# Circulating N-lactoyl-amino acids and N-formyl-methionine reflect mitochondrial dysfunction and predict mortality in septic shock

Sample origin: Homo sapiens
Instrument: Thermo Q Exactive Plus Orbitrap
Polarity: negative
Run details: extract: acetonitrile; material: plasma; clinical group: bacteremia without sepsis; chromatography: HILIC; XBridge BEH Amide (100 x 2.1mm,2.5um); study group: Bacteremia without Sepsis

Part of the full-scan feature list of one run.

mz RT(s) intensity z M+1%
172.998 379 5.5e4 - -
207.051 379 5.2e4 - -
166.015 380 9.2e5 - -
693.059 380 6.8e5 1 52
132.030 380 6.7e5 - -
122.025 380 4.9e5 - -
395.056 380 4.4e5 1 22
261.073 380 4.4e5 - -
115.004 380 4.4e5 - -
146.046 380 4.2e5 - -
215.067 380 3.6e5 - -
431.023 380 3.3e5 - -
247.093 380 2.7e5 - -
190.036 380 2.7e5 - -
166.984 380 2.7e5 - -
351.008 380 2.6e5 - -
145.014 380 2.5e5 - -
185.057 380 2.5e5 - -
201.025 380 2.5e5 - -
78.265 380 2.4e5 - -
117.017 380 2.2e5 - -
203.067 380 2.0e5 - -
733.051 380 1.8e5 1 50
158.939 380 1.8e5 - -
110.009 380 1.5e5 - -
293.176 380 1.5e5 - -
128.035 380 1.4e5 - -
153.999 380 1.3e5 - -
223.057 380 1.2e5 - -
295.042 380 1.1e5 - -
253.032 380 1.0e5 - -
160.061 380 9.8e4 - -
112.040 380 9.2e4 - -
316.115 380 9.1e4 - -
130.087 380 8.6e4 - -
268.086 380 8.6e4 - -
368.986 380 8.5e4 - -
775.061 380 8.5e4 - -
217.083 380 8.2e4 - -
76.032 380 7.9e4 - -
175.072 380 6.0e4 - -
102.056 380 5.7e4 - -
199.170 380 5.2e4 - -
147.030 382 8.0e5 - -
178.072 382 2.1e5 - -
113.036 382 1.4e5 - -
103.004 382 8.6e4 - -
191.056 382 6.8e4 - -
94.005 382 4.6e4 - -
80.012 383 1.6e5 - -
112.986 383 1.3e5 - -
223.082 383 6.6e4 - -
644.997 383 6.2e4 - -
156.067 383 5.6e4 - -
191.020 384 8.0e5 1 7
396.115 384 2.5e5 - -
155.046 384 1.8e5 - -
248.973 384 1.6e5 - -
176.044 384 1.6e5 - -
96.009 384 1.3e5 - -
255.072 384 9.7e4 - -
165.005 384 5.4e4 - -
211.028 384 5.3e4 - -
125.036 384 4.7e4 - -
100.986 385 7.5e5 - -
182.032 385 4.1e5 1 7
112.937 385 3.7e5 - -
91.030 385 2.5e5 - -
141.075 385 2.1e5 - -
450.980 385 1.9e5 - -
154.947 385 1.4e5 - -
96.970 385 6.7e4 - -
228.932 385 6.1e4 - -
196.983 385 5.3e4 - -
122.968 385 5.1e4 - -
344.958 385 4.4e4 - -
83.025 386 7.8e5 - -
255.060 386 9.9e4 - -
141.033 386 7.5e4 - -
123.048 386 6.1e4 - -
167.046 386 5.3e4 - -
126.905 386 4.7e4 - -
353.149 388 6.9e5 - -
185.076 388 4.3e5 - -
325.114 388 3.9e5 - -
368.976 388 3.0e5 - -
233.078 388 3.0e5 - -
105.038 388 2.7e5 - -
171.041 388 2.5e5 - -
270.942 388 2.1e5 - -
229.093 388 2.1e5 - -
508.218 388 1.9e5 - -
118.041 388 1.3e5 - -
144.976 388 1.3e5 - -
435.152 388 1.2e5 - -
188.939 388 1.2e5 - -
389.126 388 1.1e5 - -
392.938 388 1.1e5 - -
352.146 388 1.0e5 - -
385.135 388 8.2e4 - -
